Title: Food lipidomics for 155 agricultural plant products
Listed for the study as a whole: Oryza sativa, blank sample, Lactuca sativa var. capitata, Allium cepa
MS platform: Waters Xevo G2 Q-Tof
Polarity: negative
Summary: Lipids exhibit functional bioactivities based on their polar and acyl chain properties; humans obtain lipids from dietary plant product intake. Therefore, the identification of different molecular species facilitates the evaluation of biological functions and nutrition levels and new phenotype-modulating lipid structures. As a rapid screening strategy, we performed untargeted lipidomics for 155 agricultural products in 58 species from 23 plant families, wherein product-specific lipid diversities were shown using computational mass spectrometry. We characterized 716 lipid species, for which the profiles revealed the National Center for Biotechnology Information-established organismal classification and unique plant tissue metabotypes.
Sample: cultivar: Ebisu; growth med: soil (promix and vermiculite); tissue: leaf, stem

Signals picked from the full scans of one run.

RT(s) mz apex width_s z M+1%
3 137.012 2.6e2 2 - -
3 144.879 2.0e2 2 - -
3 164.834 5.2e2 1 - -
4 168.891 3.2e2 2 - -
4 256.954 5.1e2 2 - -
4 232.760 3.3e2 2 - -
5 206.973 5.8e2 3 - -
5 182.950 2.4e2 2 - -
5 189.860 4.7e2 5 - -
5 134.866 8.1e2 5 - -
5 132.868 8.0e2 5 - -
5 141.866 3.0e2 1 - -
6 669.450 3.2e2 3 - -
6 109.042 5.5e2 2 - -
6 195.810 2.7e2 2 - -
6 253.000 2.2e2 1 - -
7 322.710 4.1e2 1 - -
7 189.856 4.8e2 2 - -
7 143.868 3.7e2 6 - -
7 256.949 2.1e2 4 - -
7 134.991 2.6e2 1 - -
7 180.841 7.3e2 3 - -
8 187.860 6.3e2 4 - -
8 221.842 4.8e2 4 - -
8 320.718 3.7e2 5 - -
8 182.917 4.4e2 3 - -
8 295.044 2.5e2 2 - -
8 102.951 2.3e2 1 - -
9 123.055 2.6e2 2 - -
9 144.881 2.5e2 3 - -
9 197.807 2.7e2 4 - -
10 180.924 6.5e2 5 - -
10 182.957 2.0e2 2 - -
10 178.974 3.7e2 3 - -
10 136.863 5.6e2 4 - -
10 210.889 3.3e2 1 - -
10 219.844 5.5e2 7 - -
11 180.842 7.8e2 3 - -
11 252.992 2.2e2 3 - -
11 109.040 7.8e2 4 - -
11 168.886 2.9e2 2 - -
11 276.735 2.0e2 3 - -
12 180.922 7.0e2 1 - -
12 341.051 4.9e2 2 - -
12 210.949 8.1e2 6 - -
12 255.820 2.6e2 2 - -
12 187.862 5.4e2 1 - -
12 206.972 4.6e2 4 - -
12 197.809 2.1e2 2 - -
12 132.866 5.7e2 2 - -
12 320.718 2.5e2 2 - -
13 295.045 2.1e2 2 - -
13 109.039 7.1e2 4 - -
13 180.839 6.3e2 2 - -
13 182.922 6.8e2 1 - -
13 144.880 5.1e2 3 - -
14 137.007 5.6e2 2 - -
14 146.942 2.7e2 3 - -
14 142.882 3.7e2 5 - -
14 134.033 2.5e2 2 - -
14 162.941 4.6e2 5 - -
15 769.215 8.3e2 5 - -
15 331.110 4.5e2 2 - -
15 161.044 3.1e2 4 - -
15 225.061 2.6e2 2 - -
16 113.024 8.0e2 3 - -
16 143.035 6.1e2 5 - -
16 522.179 5.8e2 5 - -
16 101.026 5.2e2 4 - -
16 577.185 4.5e2 6 - -
16 137.033 3.8e2 4 - -
16 707.118 2.5e2 7 - -
16 725.227 7.0e2 7 - -
16 158.978 4.5e2 5 - -
17 535.203 3.8e2 6 - -
17 537.204 3.5e2 6 - -
17 353.109 2.5e2 5 - -
18 419.229 4.8e2 6 - -
18 477.110 4.3e2 7 - -
19 225.111 3.0e2 3 - -
20 766.371 3.2e2 4 - -
20 782.366 3.2e2 2 - -
20 208.987 4.1e2 3 - -
20 137.020 3.4e2 1 - -
20 421.202 3.1e2 4 - -
20 467.212 2.0e2 4 - -
21 134.865 5.8e2 3 - -
21 158.975 2.4e2 1 - -
21 611.161 3.9e2 2 - -
21 192.995 3.5e2 5 - -
21 464.140 6.3e2 4 - -
21 210.951 3.9e2 2 - -
22 329.067 2.5e2 2 - -
22 123.058 2.6e2 2 - -
22 421.209 2.2e2 2 - -
22 252.998 7.0e2 2 - -
22 144.881 4.4e2 2 - -
22 162.839 3.8e2 2 - -
22 155.109 2.4e2 3 - -
23 327.217 5.2e2 2 - -
23 199.096 3.8e2 2 - -
23 782.352 3.3e2 3 - -
23 219.846 2.3e2 3 - -
23 174.958 2.3e2 4 - -
23 620.307 4.9e2 1 - -
23 603.316 7.8e2 2 - -
24 232.765 7.8e2 2 - -
24 180.841 7.1e2 8 - -
24 205.936 3.2e2 2 - -
24 336.860 6.6e2 1 - -
24 134.988 4.8e2 1 - -
24 180.898 4.2e2 2 - -
24 139.895 4.2e2 2 - -
24 127.049 3.8e2 2 - -
24 341.044 3.7e2 2 - -
24 162.982 3.7e2 1 - -
24 326.831 4.6e2 1 - -
24 295.042 3.2e2 3 - -
24 276.746 3.1e2 2 - -
25 178.976 7.2e2 3 - -
25 210.897 3.8e2 3 - -
25 207.916 3.4e2 2 - -
25 136.864 7.0e2 3 - -
25 102.949 6.3e2 2 - -
25 234.763 4.8e2 1 - -
25 263.877 4.1e2 2 - -
25 276.738 3.0e2 3 - -
25 170.872 2.8e2 3 - -
25 212.898 2.7e2 3 - -
25 205.928 2.3e2 2 - -
25 142.887 6.1e2 1 - -
25 136.910 3.1e2 2 - -
26 211.088 2.7e2 2 - -
26 278.735 2.6e2 2 - -
26 234.759 2.9e2 1 - -
26 232.767 2.1e2 2 - -
26 341.047 3.8e2 5 - -
26 463.096 2.1e2 3 - -
27 166.905 2.8e2 2 - -
27 322.714 2.8e2 3 - -
27 180.926 6.5e2 3 - -
27 603.323 5.0e2 2 1 58
27 295.043 2.4e2 2 - -
27 180.837 5.7e2 3 - -
27 189.858 2.4e2 2 - -
28 187.860 5.1e2 6 - -
28 141.869 3.1e2 4 - -
28 160.839 5.0e2 2 - -
28 206.972 3.4e2 2 - -
28 160.843 3.8e2 5 - -
29 320.719 4.4e2 2 - -
29 609.152 7.2e2 2 - -
29 164.837 4.3e2 2 - -
29 221.841 4.7e2 2 - -
29 324.711 2.5e2 3 - -
30 279.858 2.3e2 1 - -
30 143.867 2.0e2 4 - -
30 183.012 3.8e2 2 - -
31 252.995 6.6e2 2 - -
31 182.922 5.3e2 2 - -
31 219.844 5.1e2 3 - -
31 174.956 2.5e2 3 - -
31 299.003 2.5e2 2 - -
31 144.884 2.3e2 2 - -
32 136.862 5.7e2 1 - -
32 320.718 4.7e2 4 - -
32 144.879 3.5e2 5 - -
32 106.039 2.6e2 1 - -
32 206.978 3.1e2 2 - -
32 184.950 2.6e2 2 - -
32 162.840 6.6e2 5 - -
33 142.883 3.1e2 2 - -
33 144.884 3.1e2 1 - -
33 109.041 6.7e2 3 - -
33 197.809 4.7e2 7 - -
34 109.038 5.6e2 3 - -
34 221.841 4.5e2 2 - -
34 195.810 3.2e2 4 - -
34 162.837 6.1e2 2 - -
34 609.143 3.4e2 2 - -
34 322.721 3.8e2 1 - -
35 210.952 7.3e2 8 - -
35 143.864 2.4e2 3 - -
35 187.862 3.9e2 2 - -
35 136.863 2.5e2 2 - -
35 182.950 2.1e2 2 - -
35 182.919 4.0e2 2 - -
36 322.713 4.9e2 2 - -
36 162.839 6.0e2 1 - -
36 141.871 2.7e2 3 - -
36 320.714 3.7e2 1 - -
37 180.922 5.6e2 3 - -
37 164.837 2.1e2 4 - -
37 160.840 5.3e2 8 - -
37 134.868 5.0e2 6 - -
37 253.001 2.9e2 3 - -
38 256.957 3.4e2 1 - -
38 206.976 2.3e2 2 - -
38 256.951 3.4e2 3 - -
38 189.860 3.4e2 3 - -
38 324.718 2.3e2 1 - -
38 341.042 2.3e2 2 - -
38 141.867 2.1e2 2 - -
38 109.041 7.4e2 5 - -
38 178.982 3.2e2 3 - -
38 195.808 4.1e2 2 - -
38 137.007 3.0e2 1 - -
38 182.924 2.9e2 2 - -
39 221.846 6.4e2 2 - -
39 134.984 3.5e2 2 - -
39 199.808 2.0e2 1 - -
39 144.880 4.3e2 3 - -
40 320.713 3.4e2 4 - -
41 132.867 6.8e2 3 - -
41 123.060 3.2e2 2 - -
41 195.812 2.7e2 4 - -
41 256.951 2.2e2 2 - -
41 189.855 2.2e2 2 - -
42 219.845 5.6e2 7 - -
42 252.996 5.2e2 2 - -
42 164.838 2.7e2 1 - -
42 136.860 3.1e2 2 - -
42 144.884 3.7e2 1 - -
42 261.890 3.4e2 4 - -
42 197.807 3.2e2 5 - -
42 236.105 3.1e2 5 - -
42 195.806 3.2e2 3 - -
42 106.042 2.7e2 2 - -
42 178.979 2.5e2 2 - -
43 211.945 3.8e2 1 - -
43 197.802 2.5e2 1 - -
43 180.925 6.4e2 5 - -
44 187.865 4.3e2 3 - -
44 160.842 6.2e2 2 - -
44 187.862 5.2e2 2 - -
44 324.720 2.7e2 2 - -
44 123.057 2.4e2 3 - -
44 109.049 3.3e2 1 - -
45 253.000 2.5e2 1 - -
45 164.835 2.0e2 4 - -
45 341.045 3.6e2 2 - -
45 136.053 2.6e2 3 - -
45 256.963 2.5e2 2 - -
45 197.810 5.8e2 1 - -
45 206.974 4.8e2 2 - -
45 178.976 3.1e2 3 - -
45 142.884 2.2e2 4 - -
46 187.853 3.6e2 2 - -
46 320.717 4.8e2 5 - -
46 132.866 4.4e2 2 - -
47 109.040 6.0e2 5 - -
47 221.836 3.2e2 1 - -
47 182.922 3.3e2 2 - -
48 219.847 7.2e2 3 - -
48 293.181 6.8e2 2 - -
48 197.807 3.4e2 2 - -
48 221.842 4.1e2 4 - -
48 271.008 2.0e2 2 - -
48 141.870 3.1e2 1 - -
48 189.860 2.9e2 6 - -
48 195.815 2.6e2 2 - -
49 206.968 5.0e2 2 - -
49 132.868 5.2e2 4 - -
49 148.053 2.1e2 2 - -
49 261.894 2.4e2 2 - -
49 189.853 2.4e2 2 - -
50 136.864 3.7e2 1 - -
50 168.887 3.1e2 1 - -
50 252.993 2.7e2 3 - -
50 182.953 2.4e2 2 - -
50 324.709 2.6e2 3 - -
50 164.838 2.2e2 5 - -
50 208.900 2.3e2 2 - -
50 303.932 2.1e2 2 - -
50 278.740 3.7e2 2 - -
51 322.718 3.2e2 3 - -
51 206.977 3.2e2 2 - -
51 162.840 7.6e2 4 - -
51 187.864 4.6e2 3 - -
52 206.973 4.3e2 3 - -
52 180.923 4.2e2 10 - -
52 223.840 2.0e2 3 - -
52 146.945 2.0e2 2 - -
52 174.957 2.9e2 2 - -
53 178.977 2.8e2 3 - -
53 278.738 2.3e2 3 - -
53 123.058 2.2e2 2 - -
53 182.958 2.2e2 2 - -
53 322.712 3.4e2 2 - -
53 143.862 3.2e2 2 - -
54 197.809 3.2e2 5 - -
54 189.860 3.0e2 4 - -
54 141.867 4.7e2 3 - -
54 252.994 2.5e2 2 - -
54 170.888 2.1e2 3 - -
54 182.920 4.9e2 1 - -
54 306.204 3.4e2 1 - -
54 298.997 2.5e2 2 - -
54 206.975 4.1e2 2 - -
55 187.867 4.2e2 3 - -
55 322.716 3.7e2 3 - -
55 257.822 3.8e2 2 - -
55 189.852 2.7e2 2 - -
56 178.976 4.6e2 2 - -
56 341.047 5.0e2 3 - -
56 303.945 2.7e2 2 - -
56 134.864 5.9e2 3 - -
56 266.148 3.1e2 4 - -
57 320.719 5.0e2 2 - -
57 164.838 2.0e2 3 - -
57 299.002 2.9e2 2 - -
57 162.843 7.0e2 5 - -
57 160.842 6.4e2 11 - -
57 324.710 3.5e2 2 - -
58 197.809 5.8e2 2 - -
58 221.835 5.6e2 2 - -
58 132.868 4.1e2 2 - -
58 123.056 2.6e2 1 - -
58 130.043 2.6e2 4 - -
59 144.878 2.6e2 3 - -
59 669.454 2.4e2 5 - -
59 210.949 8.0e2 3 - -
59 178.979 4.1e2 2 - -
60 221.847 5.3e2 2 - -
60 182.925 4.4e2 3 - -
60 255.817 2.1e2 2 - -
60 141.866 3.3e2 1 - -
60 162.839 3.1e2 2 - -
60 142.883 5.1e2 2 - -
60 221.840 5.0e2 2 - -
60 143.868 4.1e2 2 - -
61 106.041 2.3e2 1 - -
61 168.886 2.3e2 1 - -
61 221.845 5.1e2 4 - -
61 182.958 3.0e2 2 - -
61 278.735 2.3e2 2 - -
62 341.049 2.2e2 2 - -
63 189.858 5.0e2 1 - -
63 197.803 3.5e2 2 - -
63 180.925 5.7e2 2 - -
63 132.869 5.8e2 2 - -
63 252.995 3.7e2 4 - -
63 324.714 2.9e2 2 - -
63 257.819 2.6e2 2 - -
64 206.971 5.3e2 1 - -
64 144.879 2.4e2 1 - -
64 160.843 8.0e2 1 - -
64 142.884 2.2e2 2 - -
64 109.040 6.4e2 2 - -
64 162.843 6.3e2 2 - -
64 137.011 2.5e2 2 - -
64 187.861 5.3e2 4 - -
64 322.715 4.1e2 4 - -
64 141.868 3.4e2 3 - -
64 276.742 2.9e2 2 - -
64 214.883 2.2e2 2 - -
65 341.054 3.4e2 1 - -
65 178.984 3.3e2 3 - -
65 320.711 4.9e2 5 - -
65 180.923 4.3e2 2 - -
65 257.823 3.2e2 2 - -
65 132.865 2.4e2 2 - -
66 106.041 2.7e2 2 - -
66 182.921 3.7e2 2 - -
66 318.718 2.4e2 2 - -
66 195.809 3.3e2 5 - -
67 309.174 7.1e2 7 - -
67 256.955 3.3e2 3 - -
67 210.949 7.3e2 1 - -
68 206.973 2.9e2 5 - -
68 168.890 2.5e2 4 - -
68 178.975 3.4e2 3 - -
69 221.840 4.4e2 5 - -
69 187.858 5.4e2 2 - -
69 671.466 3.7e2 1 - -
69 669.444 3.7e2 2 - -
69 142.880 2.4e2 4 - -
70 195.813 4.4e2 2 - -
70 160.840 8.3e2 1 - -
70 256.959 3.6e2 4 - -
70 322.713 4.4e2 3 - -
70 174.956 2.4e2 3 - -
71 341.053 3.4e2 1 - -
71 125.875 2.1e2 1 - -
72 197.809 7.2e2 3 - -
72 180.926 5.1e2 2 - -
72 199.806 2.9e2 2 - -
72 293.210 4.1e2 4 - -
72 675.360 2.6e2 2 - -
72 257.816 3.0e2 2 - -
73 143.868 2.2e2 4 - -
73 189.860 4.7e2 6 - -
73 721.377 3.8e2 3 - -
73 143.863 3.1e2 2 - -
73 341.051 2.5e2 2 - -
74 137.009 2.8e2 2 - -
74 132.867 5.1e2 7 - -
74 322.719 3.5e2 4 - -
74 136.866 3.4e2 2 - -
74 136.859 3.3e2 2 - -
